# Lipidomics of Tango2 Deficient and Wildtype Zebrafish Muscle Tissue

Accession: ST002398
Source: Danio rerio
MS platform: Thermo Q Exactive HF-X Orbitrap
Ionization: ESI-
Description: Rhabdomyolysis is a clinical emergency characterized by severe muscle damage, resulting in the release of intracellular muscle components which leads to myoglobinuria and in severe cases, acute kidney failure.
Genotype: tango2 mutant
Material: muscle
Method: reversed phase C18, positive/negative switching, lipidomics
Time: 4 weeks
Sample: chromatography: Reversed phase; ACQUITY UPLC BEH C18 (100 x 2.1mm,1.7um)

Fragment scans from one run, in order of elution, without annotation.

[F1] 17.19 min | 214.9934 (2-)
m/z          rel_int
116.9951     89
125.8725     955
126.8806     93
128.9957     143
157.8624     266
159.0424     115
166.9924     375
175.0009     93
182.8593     646
194.9874     617
195.0070     179
214.9936     1000
219.0382     118
219.0628     113

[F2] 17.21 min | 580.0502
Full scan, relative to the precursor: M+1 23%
m/z          rel_int
60.9459      10
347.0290     6
367.0352     74
471.0274     7
491.0453     16
540.0344     5
559.0320     22
560.0460     18
580.0502     1000

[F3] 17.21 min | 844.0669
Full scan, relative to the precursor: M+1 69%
m/z          rel_int
219.0636     1000
416.4982     233
443.4397     260
531.5266     241
558.9172     289
684.0565     291
786.8276     284

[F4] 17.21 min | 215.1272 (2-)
m/z          rel_int
60.5923      65
116.9951     98
125.8724     1000
126.8804     70
128.9954     90
157.8630     286
159.0425     104
166.9925     193
182.8591     372
194.9875     339
195.0067     88
197.1184     66
215.1288     137
219.0753     86

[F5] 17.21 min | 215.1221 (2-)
m/z          rel_int
60.9458      124
86.7426      45
116.9951     73
125.8725     1000
126.8799     78
128.9952     89
153.1273     67
157.8621     319
159.0427     69
166.9923     281
171.1018     49
182.8598     370
194.9871     378
195.0053     75

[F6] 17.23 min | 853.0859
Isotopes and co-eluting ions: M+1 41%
m/z          rel_int
60.9465      219
213.0156     147
593.8301     87
701.9856     108
853.0878     1000

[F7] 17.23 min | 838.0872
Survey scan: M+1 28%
m/z          rel_int
60.9455      391
78.9581      321
152.9954     334
269.9234     205
283.2663     499
284.2665     244
530.3911     222
537.4136     215
702.5419     423
733.0347     227
838.0852     1000

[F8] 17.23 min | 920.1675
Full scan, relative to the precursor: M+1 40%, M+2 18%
m/z          rel_int
152.9977     307
219.8118     345
359.8296     309
555.1909     350
920.1623     1000

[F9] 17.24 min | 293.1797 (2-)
m/z          rel_int
60.5947      20
92.9949      22
96.9591      480
212.9964     15
218.9439     25
218.9697     43
233.0028     21
242.9872     15
244.9849     17
250.9427     29
252.9863     61
272.9963     52
293.1797     1000

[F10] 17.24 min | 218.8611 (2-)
m/z          rel_int
60.5940      145
142.8982     162
154.9920     206
158.8921     336
159.8929     165
160.8414     1000
170.9874     360
174.9893     825
175.0366     213
178.9930     517
190.9922     329
198.9818     462
199.0002     700
201.8346     164

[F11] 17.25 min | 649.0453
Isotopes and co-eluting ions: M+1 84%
m/z          rel_int
60.9412      14
60.9444      20
64.8962      11
213.0147     28
221.8556     12
347.0099     15
387.0230     26
435.0234     190
501.0137     13
521.0192     18
580.0510     18
629.0405     27
649.0463     1000

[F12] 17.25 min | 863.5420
m/z          rel_int
85.9141      418
138.1059     426
152.8214     401
163.0930     419
213.0147     1000
215.0069     437
435.0298     611
638.6642     479

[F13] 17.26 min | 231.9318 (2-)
m/z          rel_int
84.9377      227
99.9249      983
100.9328     389
115.9199     603
116.9278     523
127.8697     281
129.9358     331
142.9435     337
143.9515     485
144.9227     233
147.9463     171
175.9415     1000
186.9341     546
187.9419     618

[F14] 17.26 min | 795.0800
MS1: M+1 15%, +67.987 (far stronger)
m/z          rel_int
60.9476      497
152.9954     254
191.7775     295
428.2961     212
464.5078     237
701.8224     363
795.0737     1000

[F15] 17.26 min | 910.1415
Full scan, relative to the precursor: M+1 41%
m/z          rel_int
65.7339      512
79.3458      516
92.0232      579
158.3511     525
191.6484     500
701.8690     1000
715.5449     594

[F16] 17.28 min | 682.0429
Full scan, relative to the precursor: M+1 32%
m/z          rel_int
78.9578      33
91.9780      30
143.0109     188
213.0144     319
215.8936     341
229.0100     51
239.0112     67
360.0114     31
453.0337     1000
650.0536     92
682.0433     529

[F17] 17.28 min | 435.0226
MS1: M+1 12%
m/z          rel_int
60.9449      5
152.9950     14
215.8711     22
215.9060     13
301.7009     11
307.0005     6
327.0067     24
347.0129     23
367.0208     9
374.9897     6
415.0209     25
435.0233     1000

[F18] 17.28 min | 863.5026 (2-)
m/z          rel_int
63.7679      306
178.0757     310
178.0941     327
213.0139     693
218.9286     1000
218.9540     525
342.1909     322
357.0432     327
482.3062     307

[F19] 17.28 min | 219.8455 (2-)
m/z          rel_int
60.9460      11
87.2193      6
125.8715     6
129.8662     24
143.8981     9
158.8855     11
159.8937     24
160.8416     160
184.8763     14
187.8881     10
201.8343     20
201.8792     10
202.8871     14
219.8455     1000

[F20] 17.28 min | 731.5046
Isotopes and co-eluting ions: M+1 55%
m/z          rel_int
60.9410      341
78.9581      1000
86.1214      126
242.9009     168
261.0444     144
267.2687     892
293.2132     178
385.7436     139
385.8037     154
403.2614     704
421.2734     260
701.9755     249

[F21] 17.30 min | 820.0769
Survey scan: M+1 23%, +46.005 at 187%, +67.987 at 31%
m/z          rel_int
148.9798     105
208.8432     100
275.1997     116
288.9147     96
641.7598     113
820.0734     1000

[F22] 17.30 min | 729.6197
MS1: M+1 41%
m/z          rel_int
78.9579      282
80.8739      61
215.2020     72
215.2232     1000
265.2525     131
401.2492     108
428.0472     65
475.8187     65
625.0477     76

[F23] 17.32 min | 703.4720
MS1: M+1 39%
m/z          rel_int
78.9580      1000
152.9950     122
215.2592     237
239.2385     699
287.9383     127
375.2309     965
393.2427     266
468.7297     131

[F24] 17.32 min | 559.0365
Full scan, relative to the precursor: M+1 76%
m/z          rel_int
53.8926      12
60.9513      17
97.9016      12
168.8795     13
215.0809     15
215.1352     13
215.1648     20
215.1970     118
215.2295     30
301.7077     30
419.7863     14
519.0178     17
539.0267     29
559.0360     1000

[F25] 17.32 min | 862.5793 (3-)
m/z          rel_int
189.6381     437
301.6558     1000
642.3640     419
701.8793     948

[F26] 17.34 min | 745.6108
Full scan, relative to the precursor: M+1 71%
m/z          rel_int
60.9435      233
60.9474      137
60.9507      168
78.9581      536
83.8662      141
152.9958     741
281.2494     1000
301.7035     367
701.7435     163
713.9062     145
714.0789     146

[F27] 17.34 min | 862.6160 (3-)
m/z          rel_int
218.9660     1000
434.0243     334
530.4730     245
2341.2493    292
2371.4026    303

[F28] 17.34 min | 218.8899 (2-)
m/z          rel_int
60.9445      190
61.9870      177
132.9896     196
142.8976     187
157.8848     171
158.8920     382
160.8413     1000
170.9867     330
174.9893     573
175.0372     207
178.9921     433
190.9923     270
198.9828     429
198.9988     425

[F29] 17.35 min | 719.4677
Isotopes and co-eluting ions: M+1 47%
m/z          rel_int
78.9583      406
106.8629     87
152.9953     459
168.8736     94
255.2332     1000
281.2484     209
330.0229     103
463.0137     89
677.2595     85

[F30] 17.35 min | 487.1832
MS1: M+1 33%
m/z          rel_int
54.9715      72
73.0397      704
85.0398      90
173.0574     87
259.1065     1000
297.2761     79
378.9783     69
487.1837     590

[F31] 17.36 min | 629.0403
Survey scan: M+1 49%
m/z          rel_int
60.9529      9
64.0766      6
65.8983      6
302.2461     6
481.0103     11
501.0138     10
521.0246     9
609.0349     23
629.0396     1000

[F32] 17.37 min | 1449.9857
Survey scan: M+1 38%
m/z          rel_int
152.9957     404
219.0660     1000
264.7386     191
277.2170     395
279.2309     664
281.2466     369
504.7412     209
535.7418     286
586.6756     206

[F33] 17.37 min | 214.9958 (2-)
m/z          rel_int
78.9177      68
125.8724     1000
126.8805     74
128.9954     142
153.1277     72
157.8623     290
159.0422     120
166.9924     359
182.8589     618
194.9873     512
195.0076     144
197.1181     102
214.9935     903
219.0642     240

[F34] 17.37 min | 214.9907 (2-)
m/z          rel_int
60.5923      83
116.9953     85
125.8724     1000
126.8804     140
128.9953     197
153.1283     85
157.8624     330
159.0414     108
166.9920     370
182.8597     599
194.9874     580
195.0062     122
214.9934     992
219.0527     167

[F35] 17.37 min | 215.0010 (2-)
m/z          rel_int
60.5916      97
116.9954     103
125.8723     1000
126.8809     56
128.9953     108
153.1283     82
157.8626     361
166.9918     298
171.1021     65
182.8597     544
194.9875     589
195.0060     122
197.1182     81
219.0535     228

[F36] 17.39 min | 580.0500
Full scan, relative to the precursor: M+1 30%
m/z          rel_int
59.9868      6
60.9478      11
92.9467      6
235.7332     7
320.9158     5
367.0357     94
491.0450     18
559.0371     20
560.0476     18
580.0501     1000

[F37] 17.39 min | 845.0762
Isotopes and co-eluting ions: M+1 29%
m/z          rel_int
81.9751      307
164.8042     281
219.0506     895
298.1251     308
483.2429     264
591.5677     351
700.5095     312
845.0723     1000

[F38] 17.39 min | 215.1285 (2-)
m/z          rel_int
116.9951     63
125.8724     1000
126.8801     69
128.9948     102
157.8628     310
159.0419     118
166.9921     173
170.8703     66
182.8594     385
194.9872     340
195.0060     80
197.1179     68
215.1288     152
219.0642     177

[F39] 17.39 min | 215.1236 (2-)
m/z          rel_int
60.9446      96
116.9937     47
125.8724     1000
126.8804     84
128.9953     110
153.1281     55
157.8627     338
159.0422     89
166.9925     253
175.0006     45
182.8596     323
194.9885     324
195.0065     86
197.1185     69

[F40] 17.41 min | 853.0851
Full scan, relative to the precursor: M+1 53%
m/z          rel_int
60.9441      82
60.9469      168
85.0638      81
198.2127     84
213.0143     158
236.9287     78
701.9807     130
702.0977     172
853.0927     1000

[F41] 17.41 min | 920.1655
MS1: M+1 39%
m/z          rel_int
74.9816      342
602.1604     426
701.6339     755
920.1638     1000

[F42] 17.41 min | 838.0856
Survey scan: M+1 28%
m/z          rel_int
68.8934      200
78.9581      210
95.9855      234
107.0068     199
152.9955     254
218.9642     1000
274.0127     205
283.2651     548
414.5003     243
573.6552     224
838.0840     986

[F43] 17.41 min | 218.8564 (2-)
m/z          rel_int
60.5974      182
129.8663     211
154.9922     195
157.8843     220
158.8929     299
160.8418     1000
170.9873     302
174.9895     630
175.0380     211
178.9923     549
190.9922     234
198.9817     602
198.9999     409
201.8350     251

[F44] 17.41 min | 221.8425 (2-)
m/z          rel_int
99.9249      12
118.8987     13
121.0285     18
145.8987     12
154.9922     13
161.8932     19
162.8385     241
176.8364     54
176.9048     12
177.9129     11
186.8732     11
203.8321     26
218.8775     25
221.8425     1000

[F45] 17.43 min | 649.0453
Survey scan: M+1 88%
m/z          rel_int
60.9423      15
60.9495      11
213.0143     29
333.9668     11
347.0131     22
367.0194     17
387.0264     23
435.0231     209
521.0187     19
580.0499     23
629.0369     35
649.0461     1000

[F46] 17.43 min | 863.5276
m/z          rel_int
701.8248     1000

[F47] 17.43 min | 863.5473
m/z          rel_int
213.0150     1000
301.7011     749
736.8851     864

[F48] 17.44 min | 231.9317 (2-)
m/z          rel_int
84.9377      248
99.9249      981
100.9326     400
115.9198     715
116.9277     513
127.8695     296
129.9358     355
142.9435     341
143.9515     453
144.9227     251
147.9469     163
175.9415     1000
186.9341     485
187.9419     634

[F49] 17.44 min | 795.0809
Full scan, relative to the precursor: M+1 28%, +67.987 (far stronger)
m/z          rel_int
60.9401      289
60.9433      456
78.9585      156
106.9225     156
152.9952     196
153.0527     161
681.2307     204
701.7565     346
711.5859     194
795.0768     1000

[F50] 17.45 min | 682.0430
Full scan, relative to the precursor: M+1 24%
m/z          rel_int
78.9581      36
92.9945      38
143.0105     207
191.2071     32
213.0144     347
215.8938     352
229.0089     62
239.0120     49
257.0257     35
367.0223     31
407.0309     38
453.0334     1000
650.0516     90
682.0436     576

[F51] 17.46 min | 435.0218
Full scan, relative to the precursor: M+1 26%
m/z          rel_int
60.9501      5
60.9532      6
152.9951     8
215.8579     12
215.8938     25
215.9252     6
307.0020     9
327.0060     25
347.0120     26
367.0181     8
374.9910     8
395.0119     9
415.0226     22
435.0233     1000

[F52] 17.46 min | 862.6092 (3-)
m/z          rel_int
370.7636     456
460.6181     417
532.5156     408
701.7736     1000
903.1725     458
1937.4990    550

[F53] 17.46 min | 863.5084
m/z          rel_int
141.8777     268
213.0145     500
218.9218     1000
218.9477     682
343.9491     319
512.8218     336
820.2239     336

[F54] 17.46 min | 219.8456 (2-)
m/z          rel_int
129.8662     20
143.8984     18
158.8853     14
159.8945     27
160.8416     171
161.8559     7
166.8662     8
184.8765     14
187.8885     9
201.8351     19
201.8811     10
202.8869     14
219.8455     1000
237.8573     5

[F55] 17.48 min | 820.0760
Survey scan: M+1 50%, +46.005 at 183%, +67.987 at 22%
m/z          rel_int
60.9464      316
78.9580      168
152.9954     170
371.8676     141
599.7062     105
701.8253     184
820.0737     1000

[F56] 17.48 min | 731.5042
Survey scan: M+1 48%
m/z          rel_int
71.0916      137
78.9580      1000
173.0506     142
226.8748     126
267.2707     745
301.7067     271
401.2481     113
403.2035     115
403.2581     637
571.2133     140
610.0913     140

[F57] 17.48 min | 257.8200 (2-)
m/z          rel_int
218.0730     31
219.8456     478
221.8424     1000

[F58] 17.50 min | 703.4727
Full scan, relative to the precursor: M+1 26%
m/z          rel_int
56.0607      129
59.9554      94
78.9579      896
152.9953     161
239.2378     1000
362.0957     106
375.2312     857
393.2470     139
575.4429     116

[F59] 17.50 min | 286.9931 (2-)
m/z          rel_int
50.3774      19
60.6772      19
60.6801      23
148.4545     20
206.9874     22
216.9623     72
216.9890     98
218.9864     32
226.9916     34
231.3504     19
236.9959     55
246.9987     75
266.9846     185
286.9924     1000

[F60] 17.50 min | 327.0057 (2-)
m/z          rel_int
60.8608      33
77.5533      14
118.3442     15
199.8519     15
215.2593     34
215.2854     155
240.9910     19
258.1794     15
266.9891     14
283.2432     17
286.9911     101
301.7058     30
307.0004     245
327.0056     1000

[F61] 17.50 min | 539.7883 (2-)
m/z          rel_int
60.8594      127
102.9473     161
118.9428     132
146.9380     540
162.9325     124
174.8783     207
187.9407     100
190.9284     265
215.2638     1000
235.9251     104
236.8799     245
280.8692     273
500.0166     90
520.0143     132

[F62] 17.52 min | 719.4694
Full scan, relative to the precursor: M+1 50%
m/z          rel_int
78.9579      365
81.9402      76
90.9963      79
152.9956     478
215.1870     385
215.2136     761
253.2552     113
255.2332     1000
281.2487     185
294.1772     112

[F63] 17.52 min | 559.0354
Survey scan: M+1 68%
m/z          rel_int
150.8608     14
184.9539     13
218.9589     62
305.1996     16
338.9985     13
539.0288     27
559.0361     1000

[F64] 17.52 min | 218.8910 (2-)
m/z          rel_int
60.9439      313
132.9898     256
142.8975     492
157.8836     247
158.8930     647
160.8414     1000
170.9872     374
174.9895     827
175.0370     296
178.9917     598
190.9921     265
198.9816     452
198.9994     663
201.8348     242

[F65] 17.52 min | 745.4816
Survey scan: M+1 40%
m/z          rel_int
78.9580      477
100.8886     141
152.9953     518
218.1125     837
281.2490     1000
638.6741     141
660.8143     139
731.3547     144

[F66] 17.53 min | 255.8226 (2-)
m/z          rel_int
219.8454     1000

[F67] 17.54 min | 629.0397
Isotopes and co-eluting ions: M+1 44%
m/z          rel_int
481.0069     13
535.9871     10
589.0335     12
609.0342     20
629.0396     1000

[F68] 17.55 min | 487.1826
m/z          rel_int
63.0046      70
73.0397      801
85.0397      122
173.0588     118
176.0564     75
219.0653     343
223.1029     75
259.1068     1000
311.8039     77
448.0089     95
462.9512     82
487.1828     534

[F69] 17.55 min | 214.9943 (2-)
m/z          rel_int
60.5927      58
125.8725     1000
126.8806     80
128.9954     124
153.1284     62
157.8626     265
159.0425     94
166.9922     194
170.8699     57
182.8590     722
194.9875     356
195.0062     81
214.9937     567
219.0689     196

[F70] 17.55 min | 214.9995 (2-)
m/z          rel_int
60.5907      61
125.8724     1000
126.8801     91
128.9952     118
157.8622     318
159.0419     93
166.9927     253
170.8695     60
171.1028     65
182.8586     732
194.9874     439
195.0062     91
197.1176     77
219.0621     224

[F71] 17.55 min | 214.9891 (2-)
m/z          rel_int
60.5919      54
116.9951     60
125.8724     1000
126.8809     86
128.9953     125
153.1284     81
157.8616     283
159.0419     91
166.9922     257
182.8591     728
194.9877     442
195.0064     82
219.0385     93
219.0645     104

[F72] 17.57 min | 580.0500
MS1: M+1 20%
m/z          rel_int
60.9463      14
89.0861      6
135.1716     6
367.0353     91
380.1990     6
418.8337     5
491.0474     12
511.0519     9
540.0347     8
559.0353     22
560.0447     25
580.0501     1000

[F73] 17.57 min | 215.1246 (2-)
m/z          rel_int
60.5909      36
116.9949     54
125.8725     1000
126.8805     80
128.9952     94
157.8626     310
159.0425     67
166.9928     158
167.0081     31
182.8595     434
194.9880     261
195.0066     56
197.1177     48
219.0706     105

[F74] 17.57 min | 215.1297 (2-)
m/z          rel_int
60.9449      86
116.9948     54
125.8725     1000
126.8802     58
128.9951     79
153.1275     54
157.8623     289
159.0424     73
166.9920     169
182.8595     482
194.9875     240
195.0065     63
197.1192     48
215.1296     89

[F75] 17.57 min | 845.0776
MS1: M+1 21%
m/z          rel_int
60.9413      878
570.6819     338
702.2826     546
845.0681     1000

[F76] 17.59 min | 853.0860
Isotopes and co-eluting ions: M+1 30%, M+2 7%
m/z          rel_int
60.9449      160
213.0150     221
216.2013     70
237.0417     71
583.8945     77
702.2694     157
853.0876     1000

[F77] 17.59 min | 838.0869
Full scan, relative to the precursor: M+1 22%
m/z          rel_int
60.9418      283
60.9449      298
78.9578      220
151.0739     214
152.9946     400
283.2639     450
300.3016     206
301.7078     449
320.8912     174
411.2424     180
419.2578     185
702.2618     242
702.4232     233
838.0850     1000

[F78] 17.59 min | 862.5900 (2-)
m/z          rel_int
60.9456      718
65.2859      305
87.8909      354
108.5238     252
150.9377     308
213.0132     405
216.6899     289
217.0592     265
218.5758     257
230.8467     277
301.6585     1000
607.0973     351
702.8313     576
740.4438     292

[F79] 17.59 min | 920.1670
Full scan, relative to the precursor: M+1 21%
m/z          rel_int
144.0632     224
218.9595     1000
663.2568     253
813.4973     240
920.1690     398

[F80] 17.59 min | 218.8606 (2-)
m/z          rel_int
60.5945      224
142.8975     301
143.8982     249
157.8848     312
158.8935     630
159.8935     282
160.8416     1000
170.9873     430
174.9897     710
178.9922     370
186.8887     247
198.9806     528
198.9995     526
201.8347     257

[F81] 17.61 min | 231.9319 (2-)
m/z          rel_int
84.9377      237
99.9248      902
100.9326     384
115.9198     663
116.9276     517
127.8693     369
129.9356     311
142.9435     353
143.9514     464
144.9229     286
157.9310     135
175.9414     1000
186.9340     495
187.9417     656

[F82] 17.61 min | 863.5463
m/z          rel_int
60.9442      1000
60.9473      437
78.1127      352
113.8577     345
150.8388     388
213.0131     539
264.7426     436
345.9239     422
346.2439     426
414.4063     382
701.8063     605

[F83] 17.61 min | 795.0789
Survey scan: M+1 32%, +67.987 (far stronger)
m/z          rel_int
60.9469      382
100.9409     158
152.9954     248
160.8364     163
169.9727     183
213.0152     233
272.1213     193
312.7641     152
493.4346     182
702.4146     295
795.0772     1000

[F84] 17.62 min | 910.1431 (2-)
m/z          rel_int
65.9726      389
68.9377      422
113.0582     404
133.9001     409
149.5993     422
206.2140     414
415.7771     464
702.4555     1000
842.6190     428

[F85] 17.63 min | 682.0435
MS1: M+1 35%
m/z          rel_int
60.9419      56
92.9948      42
139.0977     32
143.0106     172
213.0145     416
229.0100     58
239.0114     39
257.0266     43
425.0203     41
453.0336     1000
476.5572     31
649.0646     32
650.0554     66
682.0441     452

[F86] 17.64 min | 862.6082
m/z          rel_int
213.0147     154
215.8914     1000
642.9263     125

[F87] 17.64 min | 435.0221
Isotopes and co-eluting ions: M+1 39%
m/z          rel_int
60.9452      12
152.9952     11
307.0005     5
327.0058     24
347.0119     26
367.0172     6
374.9893     9
395.0046     12
415.0202     26
435.0232     1000

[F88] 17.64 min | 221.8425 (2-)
m/z          rel_int
118.8989     14
121.0284     14
145.8983     18
147.9016     11
154.9922     12
160.8854     20
161.8943     33
162.8386     219
162.8920     12
176.8363     25
203.8317     28
204.8838     16
218.8791     23
221.8425     1000

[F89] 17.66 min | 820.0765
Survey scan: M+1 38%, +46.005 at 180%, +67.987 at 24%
m/z          rel_int
60.9443      271
78.9580      128
532.4442     117
701.9434     132
820.0720     1000

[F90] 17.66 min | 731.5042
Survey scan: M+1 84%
m/z          rel_int
58.9067      111
60.9441      334
78.9580      1000
94.9502      129
262.2881     145
267.2703     511
322.0584     170
361.7054     124
403.2635     598
438.1834     144
702.1365     227

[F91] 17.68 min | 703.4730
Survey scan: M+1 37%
m/z          rel_int
78.9581      915
198.0955     131
216.9719     1000
239.2383     827
375.2314     968
387.2155     129
391.4192     128
393.2413     202
